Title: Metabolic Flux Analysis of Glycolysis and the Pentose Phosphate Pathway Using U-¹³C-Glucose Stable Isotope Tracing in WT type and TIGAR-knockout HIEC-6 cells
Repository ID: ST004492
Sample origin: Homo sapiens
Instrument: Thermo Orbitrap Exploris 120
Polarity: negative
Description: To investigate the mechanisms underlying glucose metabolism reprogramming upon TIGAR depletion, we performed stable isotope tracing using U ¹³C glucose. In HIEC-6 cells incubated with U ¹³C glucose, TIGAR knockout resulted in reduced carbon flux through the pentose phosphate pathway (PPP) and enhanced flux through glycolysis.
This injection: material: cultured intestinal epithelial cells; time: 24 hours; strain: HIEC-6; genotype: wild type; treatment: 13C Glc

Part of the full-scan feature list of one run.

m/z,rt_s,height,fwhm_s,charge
548.899,216,4.3e5,2,1
622.831,216,3.6e5,3,1
524.854,216,3.2e5,3,-
646.876,216,3.1e5,2,-
526.852,216,2.6e5,2,-
502.807,216,2.5e5,3,-
598.787,216,2.4e5,3,-
500.810,216,2.2e5,2,-
130.087,217,1.2e6,7,1
333.951,217,4.6e5,3,-
431.928,217,4.4e5,2,-
529.904,217,3.1e5,3,1
332.953,217,2.6e5,3,-
238.994,217,2.3e5,3,-
141.017,217,1.6e6,5,-
116.035,217,3.0e5,3,-
161.046,218,2.5e5,3,-
183.061,218,4.2e5,1,-
146.046,218,7.4e5,3,1
116.035,218,4.2e5,2,-
148.053,218,4.1e5,2,-
85.004,219,5.0e5,8,-
91.031,219,2.9e5,2,-
158.939,219,8.0e5,2,-
112.986,219,5.9e5,11,-
395.105,220,2.0e6,2,1
378.149,220,1.7e6,2,-
113.024,220,1.5e6,5,-
372.129,220,1.1e6,2,-
119.035,220,7.8e5,5,-
378.142,220,6.2e5,2,-
455.163,220,5.8e5,2,-
333.078,220,3.7e5,2,-
311.098,220,3.6e5,2,1
184.073,220,3.0e5,2,-
82.954,220,3.0e5,2,-
222.047,220,3.0e5,2,-
407.096,220,2.6e5,2,-
167.939,220,2.3e5,8,-
278.118,220,2.2e5,3,-
372.122,220,2.1e5,2,-
83.025,220,2.0e5,4,-
179.056,220,1.6e6,3,1
317.118,220,1.1e6,2,-
389.085,220,1.1e6,2,1
220.050,220,9.3e5,2,-
367.105,220,5.5e5,2,1
269.079,220,5.2e5,3,-
285.002,220,4.8e5,2,1
413.116,220,4.4e5,2,-
313.104,220,3.4e5,2,-
165.837,220,3.3e5,4,-
163.840,220,3.2e5,4,-
316.121,220,3.2e5,2,-
286.104,220,2.9e5,2,-
261.092,220,2.9e5,2,-
394.102,220,2.5e5,2,-
160.062,220,2.2e5,3,-
118.051,220,6.9e5,5,-
173.057,220,6.5e5,1,-
98.949,220,3.8e5,4,-
449.143,220,3.6e5,2,-
91.031,220,2.6e5,1,-
90.019,220,7.5e5,5,-
87.027,220,4.7e5,7,-
201.025,221,3.7e5,6,-
158.989,221,4.7e5,2,1
141.017,221,1.7e6,2,-
431.928,222,3.1e5,5,-
529.904,222,2.7e5,3,1
238.994,222,2.2e5,6,-
91.030,222,2.0e5,1,-
333.951,222,3.5e5,6,-
434.948,222,2.1e5,6,-
450.922,222,9.6e5,4,1
254.968,222,8.8e5,4,1
158.989,222,5.6e5,3,1
784.788,222,2.7e5,4,-
744.853,222,2.4e5,3,-
352.945,223,1.5e6,4,1
100.031,223,6.8e5,6,-
548.899,223,4.4e5,3,1
646.876,223,3.7e5,3,1
158.998,223,3.3e5,4,-
91.031,223,2.4e5,1,-
134.036,223,2.8e5,4,-
71.014,223,2.0e6,3,1
149.055,223,1.2e6,8,-
136.052,223,9.8e5,4,-
131.045,223,3.7e5,8,-
77.015,223,3.5e5,8,-
157.994,223,3.3e5,3,-
686.811,223,3.2e5,4,-
588.834,223,2.7e5,4,-
452.920,223,2.6e5,4,1
187.072,223,2.3e5,2,-
167.066,223,2.0e6,7,-
85.029,223,1.1e6,7,1
90.019,223,1.0e6,4,-
76.040,223,9.7e5,7,-
100.031,223,8.8e5,2,-
183.061,223,6.4e5,5,-
154.062,223,4.7e5,3,-
143.035,223,3.8e5,7,-
87.009,223,3.5e5,8,-
73.030,223,3.2e5,8,-
102.046,223,3.2e5,7,-
184.073,223,2.6e5,3,-
117.038,223,2.6e5,8,-
75.000,223,2.4e5,6,-
177.959,223,2.3e5,3,-
242.097,223,2.2e5,3,-
113.024,224,1.8e6,3,-
101.024,224,9.7e5,7,1
173.057,224,7.6e5,3,1
161.046,224,5.1e5,7,1
131.035,224,2.6e5,6,-
371.160,224,2.4e5,3,-
95.014,224,2.1e5,4,-
395.105,224,5.5e5,2,-
455.163,224,2.2e5,2,-
389.085,224,3.0e5,2,-
191.984,225,6.3e5,10,1
379.146,225,1.9e6,3,-
148.007,225,1.3e6,1,-
317.118,225,8.8e5,2,-
372.129,225,2.9e5,3,-
313.104,225,2.9e5,2,-
195.044,225,2.6e5,3,-
311.098,225,2.5e5,2,-
316.121,225,2.1e5,2,-
286.104,225,2.0e5,2,-
373.125,225,1.2e6,3,1
123.048,225,1.0e6,1,-
378.149,225,4.6e5,3,-
119.017,225,2.1e5,3,-
367.105,225,2.0e5,3,-
163.840,226,3.2e5,2,-
141.017,226,1.9e6,11,1
334.091,226,4.9e5,2,-
165.837,226,3.8e5,3,-
98.025,226,3.2e5,5,-
86.007,226,7.6e5,2,-
86.025,226,3.7e5,2,-
134.047,226,2.0e5,11,-
70.984,226,8.3e5,3,-
191.984,226,6.5e5,2,-
89.024,227,1.2e6,1,-
159.939,227,4.4e5,3,1
114.949,227,4.1e5,3,-
163.840,227,3.9e5,1,-
281.249,227,2.0e5,22,-
160.935,227,5.5e5,2,-
98.949,227,4.9e5,4,-
86.007,227,7.8e5,2,1
334.978,227,2.9e5,2,-
168.989,227,4.3e5,4,-
319.004,227,2.7e5,2,-
230.010,227,2.0e5,4,-
130.087,228,7.3e5,1,-
217.003,228,6.3e5,24,-
167.066,229,2.0e5,6,-
194.906,229,1.8e6,4,-
130.087,229,6.6e5,1,-
130.087,229,6.9e5,2,-
116.972,229,6.9e5,6,-
191.984,229,6.7e5,3,-
195.906,230,3.0e5,6,1
132.900,230,2.9e5,2,-
137.892,230,2.4e5,2,-
92.928,230,4.0e5,2,-
132.946,230,2.6e5,3,-
160.936,230,3.2e5,1,-
94.925,230,2.9e5,5,-
238.969,230,2.7e5,18,-
118.970,230,2.1e5,4,-
116.973,231,6.2e5,2,-
92.928,231,4.4e5,2,-
190.986,231,2.7e5,16,-
194.906,231,1.7e6,2,-
164.840,231,2.9e5,6,-
162.842,231,2.8e5,6,-
187.885,231,2.7e5,5,-
216.854,231,2.4e5,4,-
235.979,231,2.1e5,2,-
130.087,232,7.9e5,7,-
239.087,232,7.2e5,1,-
311.024,232,8.3e5,2,-
170.833,232,7.8e5,3,-
240.902,232,2.5e5,2,-
169.831,232,2.2e5,1,-
295.050,233,1.3e6,2,1
322.069,233,1.2e6,1,-
146.863,233,4.1e5,1,-
338.043,233,3.8e5,1,-
313.021,233,3.5e5,1,-
167.834,233,1.8e6,1,-
92.034,233,1.0e6,8,-
191.984,233,8.3e5,9,-
144.866,233,5.2e5,1,-
190.859,233,3.5e5,2,-
364.964,233,3.4e5,1,-
452.007,233,2.0e5,1,-
246.922,233,2.0e5,2,-
331.983,233,1.1e6,5,-
479.000,233,2.8e5,2,-
116.035,233,2.2e5,1,-
335.069,233,1.3e6,5,1
485.203,233,6.4e5,4,-
789.200,233,5.5e5,4,1
595.149,233,3.1e5,2,-
773.227,234,1.0e6,2,1
735.271,234,3.8e5,4,-
774.204,234,3.3e5,4,-
85.468,234,2.6e5,4,-
758.256,234,2.4e5,4,-
354.030,234,1.1e6,5,-
129.039,234,2.6e5,3,-
272.054,234,1.1e6,2,-
335.022,234,7.6e5,4,-
114.949,234,6.9e5,7,-
99.926,234,5.0e5,7,-
531.110,234,4.3e5,3,-
156.945,234,2.9e5,5,-
500.171,234,2.6e5,4,-
242.043,234,2.0e6,2,-
355.028,234,5.1e5,4,-
511.219,234,4.4e5,2,-
341.969,234,3.6e5,2,-
275.064,234,3.4e5,2,-
236.846,234,3.4e5,4,-
201.071,235,2.1e6,3,-
79.957,235,1.7e6,3,-
245.053,235,5.6e5,3,-
494.192,235,4.6e5,2,-
499.178,235,4.1e5,5,-
240.084,235,3.2e5,3,-
102.020,235,2.9e5,3,-
236.877,235,2.7e5,2,-
136.007,235,2.4e5,3,-
353.032,235,1.2e6,4,-
532.108,235,9.5e5,3,-
159.939,235,7.3e5,7,-
236.844,235,7.1e5,2,-
132.030,235,5.6e5,3,-
237.338,235,5.4e5,2,-
281.098,235,4.4e5,3,-
607.165,235,3.5e5,3,-
1011.324,235,3.5e5,4,-
89.024,235,1.1e6,8,-
137.892,235,5.7e5,8,-
173.057,236,1.8e6,3,1
338.021,236,6.3e5,1,-
216.854,236,9.6e5,6,-
411.155,236,8.2e5,2,-
272.982,236,7.0e5,3,-
572.077,236,2.9e5,4,-
706.172,236,2.6e5,2,-
775.201,236,2.5e5,1,-
153.869,236,2.1e5,3,-
773.203,236,1.1e6,4,-
108.029,236,1.1e6,4,-
255.233,236,7.6e5,27,-
168.989,236,6.3e5,5,-
757.252,236,5.7e5,4,-
85.579,236,3.7e5,4,-
775.224,236,2.9e5,4,-
595.149,236,2.2e5,2,-
236.971,236,1.9e6,24,-
571.084,236,6.7e5,2,-
392.982,236,4.3e5,5,-
283.264,236,3.6e5,4,-
190.986,236,3.4e5,7,-
741.194,236,2.4e5,1,-
742.192,236,2.3e5,2,-
105.019,236,2.2e5,5,-
213.926,236,2.2e5,3,-
504.050,236,2.1e5,3,-
165.051,237,1.6e6,2,-
309.002,237,9.7e5,2,-
134.037,237,3.4e5,2,-
540.070,237,3.1e5,1,-
74.025,237,2.8e5,3,-
567.086,237,2.6e5,2,-
88.040,237,2.5e5,10,-
436.033,237,2.1e5,2,-
132.900,237,7.5e5,8,-
190.859,237,6.4e5,2,-
364.964,237,2.8e5,2,-
135.895,237,1.7e6,8,1
146.863,237,5.8e5,2,-
311.024,237,4.6e5,2,-
322.069,237,1.3e6,2,1
144.866,237,7.8e5,2,-
201.026,237,5.8e5,19,1
192.856,237,4.6e5,2,-
172.830,237,4.4e5,2,-
313.021,237,2.4e5,2,-
295.050,238,1.6e6,2,1
170.833,238,7.7e5,3,-
112.922,238,3.2e5,12,-
164.840,238,2.3e5,2,-
162.842,238,2.1e5,2,-
92.928,238,4.3e5,1,-
98.949,238,3.8e5,5,-
118.927,238,3.5e5,1,-
94.925,238,3.2e5,2,-
160.935,239,1.6e6,2,-
117.929,239,1.2e6,2,-
195.906,239,8.8e5,1,-
114.934,239,5.7e5,2,-
236.953,239,4.5e5,1,-
210.931,239,2.3e5,3,-
221.053,239,2.1e5,2,-
92.034,239,9.8e5,2,-
255.065,239,7.1e5,2,-
119.017,239,6.1e5,1,-
173.093,239,5.8e5,1,-
317.977,239,1.9e6,2,-
483.101,239,1.1e6,1,-
565.104,239,1.0e6,1,-
647.107,239,7.8e5,2,-
401.097,239,7.7e5,1,-
410.987,239,6.0e5,1,-
729.110,239,5.6e5,1,-
118.051,239,4.2e5,1,-
143.991,239,3.6e5,1,-
563.986,239,1.5e6,1,-
649.009,239,1.2e6,1,-
567.006,239,1.0e6,1,-
731.012,239,9.4e5,1,-
645.989,239,8.6e5,3,-
562.988,239,8.2e5,4,-
316.979,239,7.8e5,2,-
727.993,239,6.2e5,3,-
509.022,239,4.7e5,2,-
485.003,239,4.6e5,1,-
427.019,239,3.4e5,1,-
701.023,240,1.4e6,5,-
774.994,240,1.8e6,2,-
855.000,240,1.7e6,4,-
937.003,240,1.2e6,5,-
398.982,240,1.2e6,3,-
537.017,240,1.8e6,3,-
203.074,240,9.2e5,10,-
482.980,240,9.1e5,3,-
856.998,240,7.5e5,4,-
96.757,240,6.1e5,1,-
209.004,240,5.7e5,2,-
619.019,240,1.6e6,3,-
607.172,240,8.2e5,1,-
76.256,240,8.0e5,3,-
137.759,240,6.9e5,1,-
70.337,240,5.1e5,2,-
633.001,241,1.9e6,12,-
714.997,241,1.4e6,4,-
800.049,241,1.2e6,9,-
291.007,241,1.1e6,8,-
1019.006,241,8.2e5,3,-
117.258,241,7.5e5,5,-
1031.027,241,1.3e6,2,-
990.026,241,1.1e6,4,-
611.991,241,3.9e5,2,-
554.040,241,1.7e6,7,-
373.011,241,1.4e6,7,-
609.994,241,1.2e6,6,-
783.025,241,7.7e5,2,-
178.761,241,5.4e5,12,-
97.784,241,5.3e5,2,-
79.561,241,2.2e6,5,-
106.784,241,1.6e6,7,-
200.973,241,9.3e5,3,-
798.021,241,8.3e5,6,-
932.027,242,1.4e6,5,-
127.001,242,1.0e6,4,-
636.043,242,2.2e6,5,-
88.672,243,9.5e5,12,-
469.007,243,1.8e6,4,-
96.757,243,7.4e5,3,-
1043.552,243,1.4e6,5,2
962.552,243,8.0e5,4,-
388.021,243,7.8e5,7,-
158.260,243,6.4e5,6,-
79.672,243,5.4e5,2,-
616.025,244,2.1e6,2,-
780.031,244,1.8e6,2,-
452.020,244,1.4e6,2,-
607.163,244,9.6e5,6,-
862.034,244,7.4e5,2,-
97.784,244,6.2e5,8,-
120.032,244,4.3e5,3,-
370.017,244,1.3e6,2,-
1003.553,244,1.1e6,3,-
1016.562,244,9.7e5,2,-
96.757,244,7.3e5,5,-
932.528,244,6.6e5,3,-
534.022,244,1.5e6,2,-
206.010,244,2.0e6,3,-
79.561,244,1.8e6,4,-
990.074,244,1.6e6,3,-
